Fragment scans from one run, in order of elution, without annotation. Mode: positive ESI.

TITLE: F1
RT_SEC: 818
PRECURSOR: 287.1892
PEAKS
81.069 (228);
93.070 (132);
95.086 (257);
105.071 (261);
119.084 (166);
131.086 (148);
133.103 (197);
145.102 (231);
147.119 (135);
157.102 (144);
159.117 (999);
171.115 (146);
185.135 (138);
213.163 (125)
//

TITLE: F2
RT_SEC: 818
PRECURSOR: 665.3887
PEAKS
159.116 (301);
161.134 (501);
271.210 (201);
287.204 (453);
297.184 (338);
315.195 (999);
316.199 (205);
565.371 (296);
583.371 (365);
601.391 (250);
611.377 (266);
619.392 (191);
629.385 (419);
647.393 (305)
//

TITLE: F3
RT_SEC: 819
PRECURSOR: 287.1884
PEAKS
81.070 (271);
95.085 (164);
105.070 (346);
107.087 (219);
119.087 (234);
133.102 (255);
143.087 (178);
145.103 (254);
159.117 (999);
160.120 (184);
171.119 (186);
185.131 (186);
187.150 (229);
213.165 (218)
//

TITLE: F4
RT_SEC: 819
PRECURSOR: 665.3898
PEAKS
159.116 (313);
161.132 (627);
269.188 (336);
287.199 (604);
297.186 (276);
315.195 (999);
316.198 (298);
333.208 (263);
583.378 (270);
601.387 (357);
611.372 (320);
629.385 (515);
647.405 (328);
648.391 (251)
//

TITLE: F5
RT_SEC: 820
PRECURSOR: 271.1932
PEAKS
67.053 (207);
79.054 (214);
81.069 (999);
93.068 (310);
95.086 (829);
105.070 (294);
107.086 (330);
121.066 (195);
121.099 (178);
123.080 (442);
137.139 (148);
147.080 (339);
159.114 (141);
161.128 (148)
//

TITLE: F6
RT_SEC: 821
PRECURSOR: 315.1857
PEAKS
67.056 (288);
81.068 (257);
93.069 (286);
95.049 (290);
95.086 (709);
105.070 (244);
119.086 (200);
121.065 (209);
121.101 (388);
159.081 (226);
159.115 (292);
161.133 (205);
187.112 (999);
215.144 (978)
//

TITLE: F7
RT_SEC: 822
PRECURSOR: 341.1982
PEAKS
157.061 (45);
197.091 (53);
197.121 (36);
211.109 (130);
225.119 (61);
226.131 (66);
238.128 (41);
239.143 (170);
240.144 (46);
253.159 (90);
281.191 (999);
282.190 (275);
283.205 (42);
299.197 (32)
//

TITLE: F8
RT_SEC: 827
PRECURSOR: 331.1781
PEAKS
81.070 (999);
91.053 (308);
93.071 (507);
95.085 (357);
97.028 (369);
105.071 (260);
107.085 (620);
109.101 (246);
119.083 (578);
121.065 (476);
121.101 (632);
135.116 (679);
215.138 (352);
295.166 (398)
//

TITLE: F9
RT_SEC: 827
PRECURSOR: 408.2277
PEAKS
81.071 (999);
95.085 (380);
97.029 (274);
121.101 (464);
135.117 (848);
159.116 (638);
161.133 (467);
215.109 (286);
215.142 (582);
267.181 (348);
285.191 (263);
295.168 (433);
313.179 (433);
331.197 (284)
//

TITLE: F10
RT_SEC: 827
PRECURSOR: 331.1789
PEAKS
81.070 (739);
93.069 (739);
95.086 (576);
97.029 (357);
105.070 (418);
107.085 (450);
119.086 (339);
121.065 (770);
121.102 (820);
135.117 (999);
159.081 (379);
187.146 (426);
215.142 (492);
295.166 (390)
//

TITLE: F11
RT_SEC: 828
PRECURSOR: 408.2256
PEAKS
81.069 (999);
95.085 (316);
109.102 (171);
121.101 (597);
135.117 (490);
159.117 (177);
161.133 (308);
215.142 (447);
233.117 (349);
267.174 (177);
285.182 (188);
295.168 (408);
313.180 (410);
331.196 (184)
//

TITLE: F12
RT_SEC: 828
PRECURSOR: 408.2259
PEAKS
81.069 (999);
93.070 (196);
95.086 (281);
109.101 (175);
121.101 (325);
135.117 (572);
159.119 (172);
161.133 (285);
215.104 (186);
215.142 (395);
233.120 (251);
295.169 (434);
313.178 (388);
331.189 (278)
//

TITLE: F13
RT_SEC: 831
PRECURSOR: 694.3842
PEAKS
81.067 (70);
85.029 (78);
123.113 (98);
139.120 (70);
145.049 (143);
163.061 (350);
177.165 (65);
243.211 (209);
261.220 (734);
262.221 (134);
279.231 (65);
335.258 (86);
353.270 (999);
354.270 (449)
//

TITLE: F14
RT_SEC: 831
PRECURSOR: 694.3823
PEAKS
85.026 (67);
95.086 (73);
123.111 (53);
135.119 (88);
145.049 (77);
163.060 (283);
243.212 (150);
243.251 (84);
261.220 (639);
262.222 (99);
325.104 (84);
353.266 (999);
354.271 (210);
355.258 (60)
//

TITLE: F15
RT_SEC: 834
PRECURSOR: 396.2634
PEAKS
81.070 (766);
93.070 (539);
95.085 (645);
105.070 (496);
107.086 (575);
119.086 (533);
121.101 (464);
133.101 (430);
135.116 (470);
147.117 (454);
159.118 (466);
161.134 (458);
199.148 (510);
255.210 (999)
//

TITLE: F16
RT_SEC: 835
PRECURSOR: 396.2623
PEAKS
81.070 (733);
93.070 (531);
95.085 (536);
105.070 (660);
107.086 (677);
119.086 (612);
121.101 (543);
135.116 (453);
145.103 (522);
159.117 (714);
161.132 (550);
199.148 (459);
255.209 (999);
301.216 (524)
//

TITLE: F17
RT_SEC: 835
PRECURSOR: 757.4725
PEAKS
81.071 (45);
109.102 (49);
119.086 (39);
159.118 (43);
161.134 (44);
165.090 (45);
219.134 (46);
255.210 (309);
256.213 (92);
273.222 (53);
283.204 (91);
301.217 (999);
302.219 (185);
319.227 (48)
//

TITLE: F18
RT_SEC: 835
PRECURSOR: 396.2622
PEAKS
81.069 (653);
93.070 (368);
95.085 (550);
105.070 (471);
107.086 (558);
109.101 (358);
119.085 (525);
121.100 (502);
145.100 (323);
147.117 (318);
159.117 (465);
161.132 (405);
199.147 (425);
255.210 (999)
//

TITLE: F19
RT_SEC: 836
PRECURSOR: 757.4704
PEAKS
81.069 (41);
95.086 (38);
109.101 (39);
161.134 (59);
207.137 (43);
231.135 (39);
245.153 (46);
255.211 (324);
256.212 (69);
273.217 (38);
283.208 (91);
301.216 (999);
302.219 (214);
319.224 (57)
//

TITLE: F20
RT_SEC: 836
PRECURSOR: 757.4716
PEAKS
81.069 (54);
109.102 (40);
149.131 (46);
161.134 (58);
165.092 (37);
199.145 (37);
245.155 (43);
255.212 (330);
256.218 (85);
273.227 (39);
283.207 (79);
301.217 (999);
302.219 (226);
319.229 (49)
//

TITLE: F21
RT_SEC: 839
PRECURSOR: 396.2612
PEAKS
81.070 (560);
93.070 (547);
95.086 (393);
105.071 (374);
107.085 (528);
119.086 (574);
121.101 (445);
133.100 (325);
135.116 (353);
157.102 (324);
159.116 (430);
161.132 (417);
199.148 (362);
255.210 (999)
//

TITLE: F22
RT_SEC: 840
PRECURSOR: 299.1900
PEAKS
79.054 (295);
81.070 (999);
91.054 (333);
93.071 (654);
95.085 (434);
105.069 (683);
107.086 (779);
119.086 (814);
121.101 (501);
133.099 (331);
145.101 (395);
159.117 (433);
161.132 (403);
255.208 (422)
//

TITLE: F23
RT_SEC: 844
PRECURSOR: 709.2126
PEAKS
135.043 (279);
173.059 (585);
174.063 (52);
185.061 (103);
187.076 (56);
203.070 (624);
204.072 (90);
215.070 (52);
233.081 (999);
234.082 (133);
307.099 (63);
319.095 (59);
337.108 (251);
338.108 (47)
//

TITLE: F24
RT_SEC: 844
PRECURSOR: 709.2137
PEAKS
135.044 (267);
173.061 (480);
174.065 (55);
185.062 (81);
187.075 (68);
203.071 (536);
204.074 (86);
215.071 (44);
233.081 (999);
234.083 (170);
307.098 (69);
319.097 (56);
337.107 (199);
338.111 (63)
//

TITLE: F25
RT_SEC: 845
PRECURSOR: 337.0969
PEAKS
93.069 (162);
135.043 (999);
157.063 (116);
173.059 (145);
185.058 (257);
187.076 (146);
209.058 (124);
231.079 (171);
237.053 (194);
249.091 (106);
259.070 (108);
261.088 (226);
267.068 (188);
289.088 (315)
//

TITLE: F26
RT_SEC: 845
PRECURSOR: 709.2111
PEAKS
135.044 (302);
151.038 (51);
173.060 (537);
174.062 (72);
185.060 (87);
187.076 (54);
203.070 (571);
204.075 (79);
215.071 (51);
233.080 (999);
234.084 (150);
307.095 (71);
319.095 (76);
337.108 (231)
//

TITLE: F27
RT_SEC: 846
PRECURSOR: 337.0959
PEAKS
135.045 (999);
136.049 (202);
185.061 (300);
187.075 (291);
197.064 (156);
231.083 (208);
237.054 (374);
247.074 (152);
261.087 (399);
266.061 (306);
267.057 (309);
280.091 (185);
289.083 (465);
290.091 (188)
//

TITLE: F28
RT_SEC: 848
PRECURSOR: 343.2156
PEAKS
81.071 (230);
105.070 (321);
107.085 (213);
119.086 (342);
123.080 (177);
135.082 (455);
135.113 (205);
145.101 (238);
159.117 (659);
161.096 (447);
161.132 (499);
255.214 (182);
283.205 (999);
284.207 (210)
//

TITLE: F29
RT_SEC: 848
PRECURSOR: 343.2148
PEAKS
93.071 (274);
105.067 (358);
107.086 (246);
119.085 (355);
123.082 (234);
135.081 (432);
135.119 (214);
145.100 (247);
159.117 (799);
161.097 (539);
161.131 (637);
255.213 (223);
283.206 (999);
284.207 (228)
//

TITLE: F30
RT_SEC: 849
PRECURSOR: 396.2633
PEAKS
81.070 (710);
93.071 (529);
95.086 (445);
105.071 (441);
107.085 (453);
119.084 (799);
121.103 (454);
135.116 (385);
145.100 (327);
149.132 (408);
159.114 (393);
161.133 (522);
199.147 (335);
255.212 (999)
//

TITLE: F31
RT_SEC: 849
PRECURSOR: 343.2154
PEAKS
81.071 (186);
105.070 (336);
107.085 (286);
119.086 (320);
121.064 (155);
121.099 (162);
123.081 (170);
135.081 (479);
135.117 (241);
159.117 (550);
161.097 (355);
161.132 (400);
283.206 (999);
284.209 (205)
//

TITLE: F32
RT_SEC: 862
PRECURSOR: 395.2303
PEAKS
81.069 (999);
93.072 (438);
95.086 (647);
105.071 (458);
107.085 (695);
119.085 (631);
121.101 (839);
135.117 (549);
145.101 (494);
159.117 (714);
161.133 (707);
199.151 (446);
255.211 (989);
301.216 (408)
//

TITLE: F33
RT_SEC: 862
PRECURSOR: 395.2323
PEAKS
81.070 (999);
93.070 (636);
95.085 (620);
105.068 (487);
107.086 (749);
119.085 (737);
121.102 (936);
123.118 (522);
133.101 (511);
135.117 (544);
159.118 (640);
161.133 (813);
199.147 (599);
255.211 (998)
//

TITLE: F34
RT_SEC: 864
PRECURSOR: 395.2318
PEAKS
81.069 (966);
93.070 (646);
105.071 (733);
107.085 (647);
109.101 (419);
119.084 (715);
121.103 (999);
123.116 (435);
135.117 (511);
159.114 (609);
161.134 (761);
199.148 (420);
255.208 (846);
301.213 (470)
//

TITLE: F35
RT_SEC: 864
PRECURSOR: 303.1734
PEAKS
79.054 (357);
81.070 (999);
91.054 (357);
93.070 (749);
95.086 (441);
105.070 (760);
107.085 (566);
119.086 (578);
121.102 (468);
133.099 (367);
147.116 (358);
159.115 (403);
161.135 (389);
255.213 (427)
//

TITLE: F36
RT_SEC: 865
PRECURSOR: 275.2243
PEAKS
79.053 (112);
81.071 (139);
91.051 (86);
93.072 (94);
95.087 (126);
105.071 (245);
107.086 (106);
109.099 (76);
119.088 (105);
133.105 (107);
145.100 (120);
147.114 (83);
159.117 (999);
160.121 (193)
//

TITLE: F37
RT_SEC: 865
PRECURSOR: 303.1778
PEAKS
69.070 (298);
79.052 (362);
81.070 (943);
91.055 (305);
93.071 (926);
95.086 (574);
105.070 (610);
107.085 (999);
119.086 (687);
121.102 (597);
135.116 (339);
145.102 (402);
159.118 (422);
255.215 (449)
//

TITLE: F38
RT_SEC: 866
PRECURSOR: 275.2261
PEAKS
67.062 (69);
81.070 (152);
91.051 (73);
95.086 (69);
105.070 (256);
107.087 (88);
109.103 (139);
119.084 (167);
133.102 (112);
135.117 (131);
145.106 (79);
159.117 (999);
160.125 (154);
161.132 (106)
//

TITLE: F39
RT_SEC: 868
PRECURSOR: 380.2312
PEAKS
81.070 (426);
95.088 (235);
105.069 (230);
119.086 (379);
121.100 (372);
123.116 (365);
135.118 (999);
159.114 (364);
161.132 (562);
173.132 (264);
199.148 (314);
243.176 (321);
257.193 (340);
261.185 (328)
//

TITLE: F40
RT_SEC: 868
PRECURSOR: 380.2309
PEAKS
81.071 (556);
95.085 (286);
105.069 (316);
119.086 (425);
121.101 (352);
135.117 (999);
145.102 (374);
159.116 (322);
161.134 (838);
189.164 (353);
199.150 (256);
215.182 (365);
243.175 (240);
257.189 (309)
//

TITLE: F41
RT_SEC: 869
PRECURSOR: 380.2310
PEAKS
81.069 (478);
87.043 (315);
93.069 (296);
105.071 (259);
107.086 (355);
119.086 (412);
121.102 (340);
135.117 (999);
159.118 (350);
161.133 (846);
189.163 (347);
199.149 (270);
229.158 (328);
257.192 (253)
//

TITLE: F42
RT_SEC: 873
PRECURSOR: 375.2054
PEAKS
121.098 (93);
131.089 (83);
171.109 (88);
203.073 (115);
227.143 (824);
228.150 (264);
241.193 (70);
269.193 (86);
271.202 (64);
293.182 (59);
297.188 (114);
315.196 (999);
315.299 (74);
316.198 (225)
//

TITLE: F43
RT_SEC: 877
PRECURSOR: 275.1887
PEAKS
81.069 (101);
93.071 (116);
105.069 (65);
107.085 (93);
119.084 (70);
121.101 (59);
131.084 (98);
132.086 (59);
144.094 (69);
145.101 (60);
159.118 (999);
160.118 (199);
169.106 (60);
229.157 (130)
//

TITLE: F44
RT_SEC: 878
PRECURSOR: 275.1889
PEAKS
79.060 (57);
81.071 (103);
93.069 (101);
107.086 (151);
119.084 (153);
121.103 (91);
131.084 (64);
145.102 (64);
159.117 (999);
160.120 (145);
161.126 (58);
169.100 (67);
171.128 (64);
232.204 (76)
//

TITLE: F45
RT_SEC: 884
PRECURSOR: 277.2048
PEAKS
67.054 (161);
69.068 (143);
79.055 (485);
81.069 (282);
91.053 (304);
93.070 (999);
95.085 (94);
105.072 (124);
107.088 (313);
109.100 (130);
119.086 (104);
121.102 (306);
135.114 (158);
149.133 (131)
//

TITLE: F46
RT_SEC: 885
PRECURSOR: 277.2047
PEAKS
67.055 (129);
79.054 (637);
81.069 (154);
91.052 (191);
93.070 (999);
94.074 (86);
95.085 (217);
105.069 (200);
107.085 (506);
109.101 (135);
119.083 (102);
121.100 (313);
135.118 (259);
147.114 (94)
//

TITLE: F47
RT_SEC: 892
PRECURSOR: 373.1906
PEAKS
157.062 (62);
171.085 (46);
185.098 (46);
213.130 (252);
214.116 (52);
215.064 (63);
239.108 (169);
257.119 (999);
258.119 (271);
271.132 (96);
292.206 (45);
295.167 (53);
317.131 (147);
318.138 (48)
//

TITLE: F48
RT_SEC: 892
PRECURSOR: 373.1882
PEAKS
171.083 (43);
185.091 (58);
199.109 (48);
211.111 (37);
213.128 (389);
215.071 (92);
239.109 (196);
243.099 (49);
257.116 (999);
258.124 (161);
271.138 (45);
295.171 (53);
313.177 (57);
317.140 (45)
//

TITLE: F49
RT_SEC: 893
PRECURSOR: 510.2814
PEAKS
121.064 (999);
121.120 (68);
122.067 (69);
194.077 (94);
194.107 (59);
218.115 (150);
312.189 (102);
314.133 (212);
314.181 (91);
315.124 (77);
330.204 (83);
432.262 (77);
450.265 (396);
451.257 (233)
//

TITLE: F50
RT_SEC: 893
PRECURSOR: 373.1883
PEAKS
119.085 (31);
171.081 (85);
185.097 (44);
213.129 (387);
214.134 (72);
215.074 (35);
229.074 (29);
239.108 (210);
240.105 (48);
257.118 (999);
258.119 (144);
271.130 (30);
295.165 (39);
317.139 (134)
//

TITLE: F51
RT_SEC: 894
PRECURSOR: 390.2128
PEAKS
185.107 (48);
213.127 (119);
214.110 (73);
239.112 (101);
245.100 (48);
257.117 (999);
258.119 (175);
266.190 (48);
317.143 (133);
318.156 (55);
376.268 (288)
//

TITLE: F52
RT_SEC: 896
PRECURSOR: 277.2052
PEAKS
67.053 (291);
69.068 (197);
77.040 (201);
79.054 (866);
81.069 (331);
83.085 (133);
91.053 (440);
93.070 (999);
95.088 (224);
105.070 (192);
107.086 (523);
119.085 (195);
121.100 (412);
135.116 (331)
//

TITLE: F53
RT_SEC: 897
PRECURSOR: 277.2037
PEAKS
67.054 (335);
69.071 (129);
77.037 (215);
79.055 (652);
81.069 (372);
91.053 (372);
93.070 (999);
95.083 (246);
105.068 (228);
107.084 (488);
109.103 (109);
121.101 (450);
133.098 (150);
135.115 (279)
//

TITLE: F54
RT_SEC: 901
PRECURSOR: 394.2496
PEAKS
81.070 (708);
93.069 (473);
95.085 (617);
105.072 (405);
107.088 (587);
119.085 (591);
121.100 (999);
135.117 (982);
145.102 (378);
159.116 (680);
163.150 (498);
253.204 (355);
299.202 (369);
376.254 (551)
//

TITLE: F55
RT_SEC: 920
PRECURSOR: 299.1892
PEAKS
81.070 (129);
93.070 (145);
105.068 (142);
107.088 (136);
119.088 (177);
133.107 (143);
159.114 (119);
197.090 (117);
211.108 (122);
225.125 (367);
239.140 (395);
240.145 (139);
255.209 (155);
281.192 (999)
//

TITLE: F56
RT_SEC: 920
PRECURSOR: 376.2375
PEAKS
93.068 (42);
107.086 (54);
147.070 (45);
159.081 (49);
225.155 (43);
238.131 (77);
239.141 (75);
253.181 (50);
281.191 (209);
282.196 (145);
299.201 (999);
300.205 (203);
302.191 (48);
358.248 (52)
//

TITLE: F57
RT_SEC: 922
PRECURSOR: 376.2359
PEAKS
81.069 (74);
105.066 (47);
158.140 (56);
199.084 (52);
210.137 (45);
213.116 (44);
215.139 (110);
225.144 (67);
239.140 (127);
253.156 (52);
281.190 (336);
282.201 (109);
299.201 (999);
300.203 (195)
//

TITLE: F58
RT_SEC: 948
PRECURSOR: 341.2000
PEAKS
78.988 (22);
201.096 (29);
211.107 (23);
225.126 (49);
226.125 (19);
238.142 (61);
239.143 (134);
239.201 (25);
240.175 (30);
281.189 (999);
282.193 (194);
282.245 (46);
283.193 (38);
299.196 (122)
//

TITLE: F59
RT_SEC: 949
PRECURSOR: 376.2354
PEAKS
121.086 (47);
161.095 (66);
183.079 (52);
185.094 (74);
227.144 (101);
228.150 (39);
239.142 (61);
281.189 (999);
282.196 (280);
283.202 (73);
293.201 (41);
299.196 (145);
302.176 (41);
341.217 (47)
//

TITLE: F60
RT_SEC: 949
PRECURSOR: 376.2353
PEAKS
173.096 (47);
185.098 (66);
187.108 (40);
199.114 (55);
213.127 (72);
215.148 (41);
225.126 (148);
227.142 (127);
228.150 (70);
281.192 (999);
282.195 (207);
283.205 (148);
299.193 (100);
341.209 (62)
//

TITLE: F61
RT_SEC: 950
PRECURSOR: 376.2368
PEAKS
159.078 (92);
171.079 (101);
173.097 (115);
175.108 (95);
185.099 (116);
199.110 (120);
201.126 (113);
213.128 (138);
227.141 (532);
245.150 (224);
281.191 (999);
282.194 (375);
283.206 (379);
299.199 (88)
//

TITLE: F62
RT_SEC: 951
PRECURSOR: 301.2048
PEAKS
81.068 (292);
121.065 (226);
159.080 (323);
161.096 (335);
171.079 (289);
173.095 (484);
175.111 (622);
185.095 (657);
199.111 (269);
212.117 (245);
213.127 (367);
215.142 (245);
227.143 (999);
283.204 (568)
//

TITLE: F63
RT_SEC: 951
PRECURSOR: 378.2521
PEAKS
159.081 (120);
161.095 (138);
173.099 (227);
175.111 (195);
185.095 (208);
201.127 (103);
213.126 (174);
227.143 (999);
228.147 (258);
245.151 (337);
281.190 (370);
282.196 (151);
283.203 (577);
284.206 (129)
//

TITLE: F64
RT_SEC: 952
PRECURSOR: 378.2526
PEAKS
159.079 (155);
173.098 (208);
175.109 (220);
185.093 (113);
199.112 (102);
201.123 (119);
213.128 (208);
227.142 (999);
228.148 (203);
245.154 (284);
281.192 (256);
282.190 (101);
283.205 (569);
284.210 (170)
//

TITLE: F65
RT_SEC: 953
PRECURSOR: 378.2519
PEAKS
159.080 (110);
173.096 (312);
175.112 (215);
185.095 (295);
199.114 (137);
201.128 (125);
213.129 (188);
215.141 (110);
227.143 (999);
228.145 (212);
245.152 (367);
281.189 (228);
283.206 (657);
284.207 (141)
//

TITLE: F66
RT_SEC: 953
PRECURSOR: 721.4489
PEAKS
227.140 (144);
245.150 (167);
283.205 (783);
284.209 (251);
301.216 (999);
302.221 (174);
303.240 (67);
565.402 (109);
566.402 (52);
583.411 (371);
584.418 (193);
585.432 (51);
601.429 (468);
602.421 (163)
//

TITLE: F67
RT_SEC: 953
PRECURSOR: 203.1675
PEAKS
67.051 (263);
69.072 (156);
79.055 (164);
81.070 (362);
91.055 (517);
93.069 (331);
95.086 (323);
105.070 (999);
107.086 (141);
119.088 (554);
133.100 (370);
147.118 (472);
148.120 (180);
161.133 (187)
//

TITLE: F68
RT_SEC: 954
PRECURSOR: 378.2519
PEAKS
159.083 (115);
161.094 (123);
173.097 (215);
175.112 (259);
185.096 (178);
199.111 (118);
201.125 (129);
213.126 (185);
227.143 (999);
228.146 (144);
245.154 (421);
281.190 (114);
283.207 (564);
284.208 (141)
//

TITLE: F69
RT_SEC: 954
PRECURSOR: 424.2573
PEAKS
81.071 (238);
105.071 (265);
119.086 (361);
121.100 (306);
135.116 (379);
145.101 (151);
159.118 (642);
161.133 (999);
162.135 (218);
241.194 (217);
269.189 (410);
297.184 (187);
301.214 (170);
315.195 (150)
//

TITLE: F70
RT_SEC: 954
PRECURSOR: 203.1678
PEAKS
67.054 (223);
79.054 (155);
81.071 (251);
91.055 (354);
93.069 (235);
95.086 (318);
105.070 (999);
107.085 (226);
109.101 (240);
119.087 (514);
133.101 (361);
145.103 (154);
147.116 (610);
161.132 (135)
//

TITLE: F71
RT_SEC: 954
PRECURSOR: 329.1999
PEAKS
67.054 (126);
95.050 (184);
95.086 (404);
121.064 (130);
121.102 (240);
159.078 (160);
159.119 (98);
173.097 (110);
187.112 (566);
188.115 (112);
213.128 (135);
215.142 (999);
216.148 (149);
241.160 (129)
//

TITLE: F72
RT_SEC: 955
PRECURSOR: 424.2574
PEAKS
81.070 (175);
95.084 (157);
105.070 (202);
119.085 (322);
121.102 (210);
135.116 (339);
159.117 (604);
161.133 (999);
162.136 (153);
215.145 (167);
241.192 (178);
269.190 (354);
297.187 (189);
301.217 (195)
//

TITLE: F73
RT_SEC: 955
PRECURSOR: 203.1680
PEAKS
67.054 (166);
79.054 (128);
81.070 (202);
91.054 (398);
93.070 (178);
95.086 (234);
105.070 (999);
107.085 (197);
109.101 (159);
119.086 (501);
121.101 (154);
133.102 (306);
145.100 (130);
147.118 (480)
//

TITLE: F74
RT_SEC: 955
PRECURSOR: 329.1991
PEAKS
67.054 (307);
81.070 (104);
93.069 (113);
95.049 (370);
95.086 (428);
105.071 (123);
121.064 (144);
121.102 (165);
159.079 (154);
187.112 (724);
213.130 (117);
215.143 (999);
216.147 (179);
269.191 (129)
//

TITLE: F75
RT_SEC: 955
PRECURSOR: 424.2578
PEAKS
81.071 (179);
105.069 (266);
119.086 (279);
121.102 (222);
135.117 (278);
159.117 (655);
161.132 (999);
162.135 (121);
215.143 (134);
241.191 (155);
269.189 (380);
297.185 (184);
301.217 (149);
315.197 (110)
//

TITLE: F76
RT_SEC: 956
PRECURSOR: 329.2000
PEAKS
67.054 (257);
81.070 (97);
93.071 (138);
95.050 (290);
95.085 (535);
121.065 (148);
121.101 (229);
159.082 (144);
173.095 (129);
187.113 (668);
188.116 (93);
215.143 (999);
216.145 (191);
269.188 (206)
//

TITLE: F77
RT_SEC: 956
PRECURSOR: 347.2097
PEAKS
93.070 (601);
95.085 (402);
97.100 (592);
105.071 (687);
107.086 (801);
109.101 (271);
119.085 (691);
121.065 (391);
121.101 (907);
133.101 (398);
135.118 (682);
159.117 (361);
161.133 (999);
269.188 (339)
//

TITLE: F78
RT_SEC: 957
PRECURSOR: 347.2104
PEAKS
81.070 (341);
93.070 (711);
95.087 (448);
97.101 (380);
105.070 (654);
107.086 (880);
119.088 (519);
121.065 (245);
121.101 (999);
133.101 (348);
135.116 (770);
159.117 (263);
161.134 (730);
269.191 (340)
//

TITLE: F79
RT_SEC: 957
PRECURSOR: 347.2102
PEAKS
81.070 (418);
93.070 (622);
95.086 (387);
97.102 (327);
105.072 (682);
107.086 (999);
119.084 (636);
121.063 (322);
121.101 (979);
133.101 (461);
135.116 (714);
161.133 (994);
213.125 (319);
269.189 (373)
//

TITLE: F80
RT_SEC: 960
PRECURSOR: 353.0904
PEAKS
107.091 (53);
135.044 (999);
136.045 (134);
149.024 (242);
173.067 (51);
201.052 (69);
203.066 (108);
323.088 (71);
323.164 (68);
323.254 (57);
325.074 (55)
//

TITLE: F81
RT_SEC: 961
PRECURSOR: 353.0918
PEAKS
117.076 (56);
135.046 (999);
136.045 (164);
149.027 (138);
173.063 (92);
201.053 (100);
203.073 (72);
275.080 (65);
323.090 (52);
324.094 (45)
//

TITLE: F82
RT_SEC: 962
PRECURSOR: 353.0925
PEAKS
93.067 (36);
119.087 (47);
135.045 (999);
136.046 (124);
149.022 (120);
173.059 (35);
203.073 (45);
207.073 (41);
293.076 (29);
305.090 (30);
323.097 (72)
//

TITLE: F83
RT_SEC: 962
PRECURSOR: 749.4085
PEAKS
177.053 (63);
189.055 (120);
191.071 (437);
203.072 (97);
205.083 (135);
231.097 (60);
245.118 (62);
259.125 (68);
297.181 (122);
298.188 (40);
315.195 (999);
316.199 (267);
317.207 (55);
357.202 (112)
//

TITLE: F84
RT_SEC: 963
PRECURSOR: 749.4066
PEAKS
177.057 (42);
189.055 (107);
191.070 (529);
192.074 (58);
203.070 (105);
205.086 (113);
219.102 (38);
231.101 (39);
245.115 (59);
259.133 (89);
297.185 (112);
315.195 (999);
316.199 (215);
357.204 (103)
//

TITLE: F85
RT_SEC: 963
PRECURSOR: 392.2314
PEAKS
69.068 (76);
147.080 (128);
159.082 (71);
177.057 (70);
191.070 (999);
192.074 (136);
201.124 (61);
203.073 (169);
205.084 (310);
217.088 (66);
231.101 (135);
245.113 (114);
259.132 (70);
376.261 (75)
//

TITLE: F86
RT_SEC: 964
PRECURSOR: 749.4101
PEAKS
177.057 (55);
189.054 (151);
191.070 (498);
192.073 (72);
203.070 (106);
205.085 (124);
219.101 (38);
231.099 (45);
245.117 (47);
259.132 (80);
297.184 (117);
315.195 (999);
316.199 (231);
357.206 (92)
//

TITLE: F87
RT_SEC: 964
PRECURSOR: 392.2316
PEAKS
69.071 (93);
145.067 (57);
147.079 (75);
159.079 (61);
173.059 (54);
177.054 (70);
189.057 (63);
191.070 (999);
192.074 (132);
203.069 (158);
205.087 (139);
231.104 (94);
245.118 (70);
376.255 (65)
//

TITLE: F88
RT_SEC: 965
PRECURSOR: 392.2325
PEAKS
69.069 (106);
145.064 (61);
147.080 (82);
159.080 (59);
177.053 (105);
189.054 (70);
191.071 (999);
192.076 (87);
203.071 (137);
205.086 (208);
217.087 (69);
231.102 (87);
245.115 (52);
376.258 (91)
//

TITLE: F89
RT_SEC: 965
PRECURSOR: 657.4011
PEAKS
159.080 (197);
173.092 (114);
191.069 (217);
205.085 (115);
213.133 (149);
227.143 (266);
283.203 (999);
284.204 (220);
455.247 (139);
473.268 (275);
474.273 (129);
597.397 (300);
598.392 (171);
657.407 (488)
//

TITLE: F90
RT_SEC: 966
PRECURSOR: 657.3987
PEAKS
159.083 (336);
175.114 (115);
191.077 (247);
213.126 (130);
227.142 (317);
228.141 (106);
283.207 (999);
284.207 (250);
455.256 (126);
473.274 (382);
474.266 (212);
579.378 (153);
597.393 (545);
598.404 (190)
//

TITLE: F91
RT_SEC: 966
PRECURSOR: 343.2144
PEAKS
81.069 (219);
161.096 (553);
171.079 (208);
173.097 (322);
175.111 (999);
185.097 (280);
199.109 (221);
201.129 (243);
213.129 (276);
215.143 (207);
227.143 (972);
228.147 (225);
283.207 (544);
284.209 (202)
//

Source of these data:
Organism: Eremophila acrida
Instrument: micrOTOF-Q II
Preparation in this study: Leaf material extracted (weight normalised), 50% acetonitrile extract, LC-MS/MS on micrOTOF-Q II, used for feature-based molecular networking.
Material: leaf extract
Setting: eremean
Phylogenetic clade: h12
Project: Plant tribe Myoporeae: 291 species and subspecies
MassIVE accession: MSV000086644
